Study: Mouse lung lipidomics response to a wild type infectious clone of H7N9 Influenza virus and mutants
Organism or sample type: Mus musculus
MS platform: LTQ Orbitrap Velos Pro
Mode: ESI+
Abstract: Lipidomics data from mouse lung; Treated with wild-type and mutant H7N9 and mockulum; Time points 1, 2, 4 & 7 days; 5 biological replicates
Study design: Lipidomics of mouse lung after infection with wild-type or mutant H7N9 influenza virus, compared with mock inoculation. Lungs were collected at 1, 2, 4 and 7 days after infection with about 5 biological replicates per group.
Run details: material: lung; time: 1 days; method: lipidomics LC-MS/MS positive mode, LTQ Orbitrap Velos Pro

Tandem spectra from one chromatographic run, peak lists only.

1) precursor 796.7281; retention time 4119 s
High: 522.549,523.529,524.521,525.527,550.566,551.555
Mid: 496.521,497.525,521.532,549.570,578.604,579.565,779.778
Low: 495.506,577.686,655.686,737.633,778.864

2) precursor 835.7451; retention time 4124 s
High: 776.718
Low: 523.554,537.624,549.618,561.593,562.702,563.570,575.672,576.559,577.566,578.661,650.729,652.764,775.631,777.730,816.929,817.778,818.921

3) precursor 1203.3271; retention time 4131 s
High: 149.044,221.083,225.042,239.094,281.050,285.008,299.060,341.016,355.068,359.027
Mid: 167.054,282.050,300.061,342.016,344.975,356.069,360.027,415.035

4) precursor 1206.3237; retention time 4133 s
High: 280.994,281.978,341.080,355.135,356.104,357.058,429.093,430.094,431.177,432.189,504.141,505.125
Mid: 267.042,283.041,327.053,342.074,343.066,503.233

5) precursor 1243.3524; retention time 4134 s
High: 961.857,1042.972,1060.266,1071.054,1088.213,1195.018,1225.239,1226.220
Mid: 569.556,579.538,718.874,977.999,980.193,1097.819,1108.048,1113.214,1180.165,1208.546

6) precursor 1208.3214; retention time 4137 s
High: 357.130,429.157,430.153,431.107,432.173,433.294,505.145,506.146
Mid: 281.060,282.103,283.014,284.124,342.978,355.082,356.123,358.165,504.245,507.141

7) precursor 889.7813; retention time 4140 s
High: 854.737,872.888
Mid: 549.488,573.546,575.732,576.684,589.639,590.649,607.641,609.696,611.593,616.615,617.654,618.680,619.652,829.836,870.971,871.959

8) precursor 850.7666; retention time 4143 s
High: 550.579,551.590,552.574,575.583,576.588,577.593,578.579,579.615,595.568,597.583,833.853
Mid: 549.577,553.580,569.527,571.543,604.623,605.620,623.612

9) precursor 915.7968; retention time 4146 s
High: 855.945,897.976,898.850
Mid: 469.453,573.529,599.673,601.635,615.561,616.600,617.674,618.651,635.664,857.091,879.991,880.976,897.204
Low: 600.767,602.597

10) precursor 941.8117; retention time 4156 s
High: 882.088,923.950
Mid: 576.645,599.570,602.750,659.577,661.732,671.440,685.544,811.574,882.947,884.022,895.641,899.833,906.007,925.150
Low: 841.925,896.776

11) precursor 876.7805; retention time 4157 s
High: 859.865
Mid: 576.574,577.595,578.573,579.566,597.564,601.583,602.564,603.597,621.550,841.868
Low: 575.646,580.600,595.523,599.671,604.584,605.668,858.986

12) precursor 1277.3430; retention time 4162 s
High: 281.062,355.100,429.110,430.113,503.152
Mid: 282.079,325.001,326.984,341.041,342.092,356.033,357.077,431.072,504.197,505.181,577.137,1245.517,1261.286

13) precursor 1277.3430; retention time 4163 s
High: 280.982,355.020,429.038,430.072,503.110
Mid: 266.968,281.980,324.928,340.977,341.973,356.023,504.128,1244.229
Low: 325.984,326.926,415.030,577.122,1260.418

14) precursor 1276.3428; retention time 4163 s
High: 281.014,340.994,355.076,429.072,503.114
Mid: 324.950
Low: 265.092,266.972,295.114,326.960,369.168,415.038,577.130,1021.252,1242.753,1243.475,1259.225,1276.345

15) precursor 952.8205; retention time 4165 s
High: 605.623,606.611,935.858
Mid: 603.581,604.657,607.605,629.675,652.606,653.678,934.752
Low: 625.618,627.595,628.682,630.632,650.606,651.590,671.586,917.974

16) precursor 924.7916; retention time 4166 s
High: 907.869
Mid: 578.596,579.598,601.600,625.594,627.617
Low: 575.572,577.602,599.670,624.614,629.604,650.602,651.569,889.858

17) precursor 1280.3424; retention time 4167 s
High: 281.171,341.045,355.064,357.032,429.145,430.229,431.183,432.133,503.226,505.204
Mid: 282.120,283.173,341.991,343.025,356.153,358.047,504.215,578.220

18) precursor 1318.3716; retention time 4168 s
High: 461.857,578.486,742.548,768.845,839.909,960.301,970.883,1009.122,1061.855,1062.956,1219.144,1256.396,1259.002,1262.953,1284.293,1300.497,1301.393,1302.467

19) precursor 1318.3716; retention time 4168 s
High: 625.913,709.816,742.801,797.962,882.496,911.886,1062.128,1116.285,1282.449,1300.696,1301.598
Mid: 938.219,1047.269,1067.204,1126.372,1223.171,1240.452,1258.216

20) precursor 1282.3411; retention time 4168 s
High: 356.065,357.043,430.189,431.108,1282.345
Mid: 281.104,282.045,283.066,340.984,343.027,355.093,358.106,429.110,432.072,504.278,505.142,507.122,1249.299

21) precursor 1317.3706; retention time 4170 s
High: 1299.317
Mid: 581.275,608.667,700.646,879.232,898.408,954.813,977.224,1061.917,1062.932,1089.079,1111.074,1118.244,1172.373,1202.433,1256.163,1271.540,1283.580

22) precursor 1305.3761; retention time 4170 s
High: 1288.165
Mid: 308.173,357.145,600.681,697.701,1079.387,1080.079,1088.143,1109.804,1148.207,1162.422,1164.284,1222.810,1247.080,1249.262,1262.582,1270.512,1289.197

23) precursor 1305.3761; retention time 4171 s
High: 588.745,634.490,697.594,698.597,841.568,997.945,1001.787,1022.640,1026.334,1073.321,1092.212,1101.465,1189.298,1199.985,1208.139,1275.709,1287.597,1288.334

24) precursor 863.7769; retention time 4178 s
High: 564.595,565.586,589.576,590.617,846.844
Mid: 551.543,562.595,563.553,566.577,576.586,577.575,578.586,588.620,591.580,592.683,603.606,604.602,845.874

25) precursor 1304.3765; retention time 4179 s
High: 1286.387,1304.376
Mid: 730.637
Low: 529.555,626.450,676.794,913.690,947.637,999.790,1130.218,1177.095,1216.387,1244.490,1248.323,1250.290,1258.307,1273.877,1287.378

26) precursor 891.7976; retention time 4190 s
High: 592.523,620.690,635.716,873.811,874.785
Mid: 549.592,575.555,576.670,577.648,578.683,591.593,604.637,611.615,618.624,621.657,623.616,828.902,856.952

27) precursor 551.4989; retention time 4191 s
High: 239.216
Mid: 123.096,137.094,221.222,237.234,238.252,240.240,265.257,266.237
Low: 135.088,151.110,165.151,211.165,212.186,219.195,313.306,314.289,476.552

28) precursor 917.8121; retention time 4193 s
High: 617.551,618.583,882.944,899.963,900.857
Mid: 575.564,576.688,601.673,602.506,603.662,604.630,616.603,619.565,620.718,635.632,637.601,661.784,857.862

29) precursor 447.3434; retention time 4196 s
High: 141.084,289.083
Mid: 85.109,99.112,307.160
Low: 148.936,289.690,431.176

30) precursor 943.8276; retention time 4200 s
High: 926.057
Mid: 576.714,577.606,578.690,601.625,615.826,616.560,618.972,661.613,687.793,884.170,885.022,898.125,898.878,908.873,927.008
Low: 604.691,617.571

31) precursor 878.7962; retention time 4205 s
High: 577.573,578.574,579.588,580.607,603.601,604.599,605.578,861.861
Mid: 575.548,576.567,581.608,597.514,599.568,602.612,623.574,843.928
Low: 606.573,607.594

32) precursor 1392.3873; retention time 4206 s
High: 1107.141,1136.263,1335.613,1375.424
Mid: 431.681,756.584,1093.271,1203.080,1330.197

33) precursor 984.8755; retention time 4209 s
High: 967.085
Mid: 576.595,601.704,602.680,603.672,604.585,605.665,701.698,702.720,838.877,924.866,925.853,927.152,940.000,943.020,949.068,966.126,967.795

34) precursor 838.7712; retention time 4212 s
High: 538.568,564.598,565.579,578.597,579.589
Mid: 537.581,539.574,550.680,551.549,552.571,553.593,563.578,566.538,577.593,778.715,779.718,821.865
Low: 567.580

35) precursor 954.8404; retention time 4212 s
High: 937.915
Mid: 655.652,937.244
Low: 603.588,604.630,605.647,606.679,607.685,608.608,628.708,629.681,630.693,631.699,653.710,654.642,656.614,657.600,919.919

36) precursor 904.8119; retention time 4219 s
High: 887.852
Mid: 599.559,601.596,602.610,603.561,604.571,605.572,606.606,607.618,621.538,623.552,625.564,630.583,631.562,649.581,886.899
Low: 627.558,869.848

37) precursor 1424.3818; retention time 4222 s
High: 355.081,503.140
Mid: 295.085,327.085,341.236,415.172,429.143,1289.348,1336.502,1364.412,1390.602,1406.599
Low: 489.365,1064.436,1280.456,1291.895,1335.305,1376.441

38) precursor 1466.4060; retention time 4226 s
High: 1449.473
Mid: 632.750,1122.362,1159.347,1211.248,1340.618,1409.882
Low: 1285.651

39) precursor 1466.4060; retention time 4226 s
High: 1106.190,1366.348,1413.101,1448.469
Mid: 857.776,890.784,1102.357,1108.318,1236.394,1334.477,1364.312,1388.415,1394.520,1404.278,1406.482,1410.561
Low: 1209.944,1421.373

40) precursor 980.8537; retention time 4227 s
High: 963.989
Mid: 680.719,681.684,963.367
Low: 602.625,603.567,604.622,629.623,630.634,631.743,652.718,653.613,654.653,655.714,679.738,682.734,683.715,945.956

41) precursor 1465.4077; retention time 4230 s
High: 966.373,1189.189,1405.483,1447.470
Mid: 595.263,670.772,1209.300,1212.887,1247.489,1279.745,1406.595,1408.463,1416.800,1422.542,1448.141
Low: 488.543

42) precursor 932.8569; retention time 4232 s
High: 932.854
Mid: 648.600,650.542
Low: 599.587,600.627,602.642,625.773,626.602,627.534,628.610,647.634,649.569,651.592,675.662,676.642,872.785,914.758,915.748

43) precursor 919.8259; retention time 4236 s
High: 604.700,620.888,637.698,639.660,663.670,901.964,902.972
Mid: 577.647,593.557,599.784,603.654,613.626,618.922,620.013,623.672,624.710,811.355,891.254

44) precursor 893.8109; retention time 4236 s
High: 578.551,594.592,620.584,876.089
Mid: 576.647,577.604,591.595,592.637,593.626,602.709,611.609,613.680,619.706,623.626,858.911,875.053,876.922
Low: 637.550

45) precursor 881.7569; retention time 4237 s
High: 599.578,625.599
Mid: 577.601
Low: 579.605,580.587,581.614,597.576,600.348,603.699,606.656,607.656,626.268,627.521

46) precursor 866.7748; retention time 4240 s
High: 529.523
Mid: 511.570,527.563,585.608,593.574,594.639,849.959
Low: 339.297,509.582,547.597,551.604,552.575,555.555,567.615,603.672,793.907,811.986,850.836

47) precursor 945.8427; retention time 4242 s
High: 578.664,663.746,928.017
Mid: 351.344,577.566,603.663,604.602,615.649,618.677,637.639,662.863,688.693,689.619,901.126,904.067,913.815,927.344,929.292

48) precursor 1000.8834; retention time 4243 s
High: 748.858,938.094,983.021,984.046
Mid: 504.372,577.632,655.702,673.718,823.717,863.935,898.094,901.850,926.663,955.348,955.990,967.928,985.332,991.912

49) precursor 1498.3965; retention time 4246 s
High: 341.118,355.124,429.142
Mid: 325.086,503.206,519.272,577.038,695.543,898.528,907.826,914.840,1282.385,1385.509,1438.562,1440.491,1452.520,1461.707,1480.560

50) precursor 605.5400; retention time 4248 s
High: 265.265,266.230
Mid: 135.090,149.122,247.251,248.236,267.219,321.287,322.282,339.304,340.298,341.317,530.546
Low: 263.270,264.287,319.266,320.264,531.546

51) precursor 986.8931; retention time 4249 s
High: 604.649,969.157
Mid: 576.575,578.688,603.661,605.721,643.882,688.567,702.604,704.810,903.141,926.893,928.145,944.024,952.002,955.172,968.300,970.049

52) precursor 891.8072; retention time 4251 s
High: 591.656,592.647,604.659
Mid: 603.658,874.940
Low: 563.720,575.679,576.655,577.690,578.717,590.812,593.596,594.717,617.662,618.655,620.632,856.960,873.839

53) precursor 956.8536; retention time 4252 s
High: 939.895
Mid: 656.664,657.655
Low: 601.677,602.751,603.619,604.578,605.573,628.669,629.788,630.705,631.636,632.724,655.717,658.722,659.750,921.924,938.255

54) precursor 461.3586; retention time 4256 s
High: 141.069,155.074,289.077,303.071,307.165
Mid: 85.109,99.090,148.995,321.180,443.312
Low: 97.096,113.079,166.978,287.980,387.248,401.362,405.298,444.244

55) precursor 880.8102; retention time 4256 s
High: 577.610,578.596,579.624,580.625,581.603,605.660,606.640,607.653
Mid: 576.601,582.682,583.637,597.582,599.600,604.661,625.684,863.909
Low: 601.641,603.637

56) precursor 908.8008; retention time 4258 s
High: 623.752,625.717
Mid: 624.797,626.672,627.667,628.663,651.684
Low: 597.687,599.693,601.725,602.767,603.745,604.701,605.777,652.669

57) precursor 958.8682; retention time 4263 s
High: 941.918
Mid: 658.725,659.713,674.659,941.073
Low: 604.671,607.708,627.502,628.663,629.722,630.683,656.767,657.736,673.584,676.701,677.634,924.048,942.826

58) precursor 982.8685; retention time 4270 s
High: 965.951
Mid: 682.638,683.689,965.288
Low: 604.697,605.661,631.760,632.665,633.661,654.645,655.705,680.678,681.696,685.674,708.764,709.785,947.975,966.860

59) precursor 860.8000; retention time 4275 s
High: 563.568,587.587,843.837
Mid: 561.563,575.629,589.675,601.597,842.928
Low: 537.913,539.681,577.572,578.660,602.650,603.649,604.585,675.670,825.902,841.743

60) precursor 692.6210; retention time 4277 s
High: 369.394,370.348,371.329,674.544,675.644
Mid: 577.546,632.646,647.805
Low: 412.944,549.612,561.622,593.322,604.848,614.589,629.629,633.859,634.584,657.770

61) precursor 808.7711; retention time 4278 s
High: 184.072
Mid: 100.112
Low: 130.986,163.841,240.827,283.111,321.693,341.092,389.309,450.988,535.465,627.109,627.757,768.985

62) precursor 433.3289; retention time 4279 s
High: 127.072,141.039,275.059,289.067
Mid: 85.111,148.975,293.154,307.112,320.882,322.860,415.334
Low: 167.087,208.946,210.879,319.051,321.966,375.017,416.272

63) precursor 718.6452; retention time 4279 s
High: 184.072
Low: 95.086,100.112,109.101,405.330

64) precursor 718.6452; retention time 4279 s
High: 184.055,700.760
Mid: 369.331,577.538,620.704,658.666,672.562,682.714,699.779,701.683
Low: 478.540,530.755,575.721,642.709,660.637,676.757,683.913,686.841

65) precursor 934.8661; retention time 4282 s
High: 633.672,634.694,635.656,649.617,650.636,918.022
Mid: 311.371,604.652,605.616,606.645,607.615,627.667,628.675,629.598,630.643,632.650,678.706,916.977

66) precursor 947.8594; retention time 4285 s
High: 620.578,648.735,887.895,913.071,929.793,930.976
Mid: 350.300,579.482,604.570,606.683,615.722,619.721,632.519,649.589,663.618,665.714,691.583,761.689

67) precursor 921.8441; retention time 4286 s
High: 606.682,620.652,639.682,903.819
Mid: 592.712,605.660,619.616,621.728,622.698,623.582,625.708,641.665,648.712,651.615,665.693,859.062,887.026,904.904

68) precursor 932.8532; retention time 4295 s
High: 604.662,605.643,631.683,632.658,633.687,915.920
Mid: 603.615,606.666,607.665,630.648,634.745,635.677,659.739,897.950
Low: 578.691,602.639,629.823,658.707

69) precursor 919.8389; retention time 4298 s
High: 604.601,619.630,620.635
Mid: 592.568,603.581,606.713,618.600,632.704,902.891
Low: 591.615,605.592,617.655,621.537,631.659,645.630,646.791,885.002,901.944

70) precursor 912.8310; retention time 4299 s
High: 605.542,606.542,607.554,608.551,627.525,628.526,629.540,630.539
Mid: 125.063,241.938,297.124,335.145,381.125,593.292,604.534

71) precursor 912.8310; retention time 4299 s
High: 627.604,628.597,629.602,895.924
Mid: 563.604,613.640,625.627,626.607,630.597,895.214
Low: 589.629,600.675,606.717,607.757,631.602,639.733,653.609,655.645

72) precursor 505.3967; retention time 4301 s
High: 487.459
Mid: 281.205,283.052,417.332,445.428,446.848,460.337,488.372
Low: 235.217,375.354,431.432,442.388,447.486,459.413,463.259,469.559,486.437,497.197

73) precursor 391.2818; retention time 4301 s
High: 148.957,279.068
Mid: 113.078,166.949,260.987,373.269
Low: 374.097

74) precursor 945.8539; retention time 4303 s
High: 646.660,928.921
Mid: 603.721,604.615,617.659,618.626,631.641,632.772,645.695,648.687,911.076,928.059
Low: 601.682,602.683,629.642,630.685,647.664,672.524
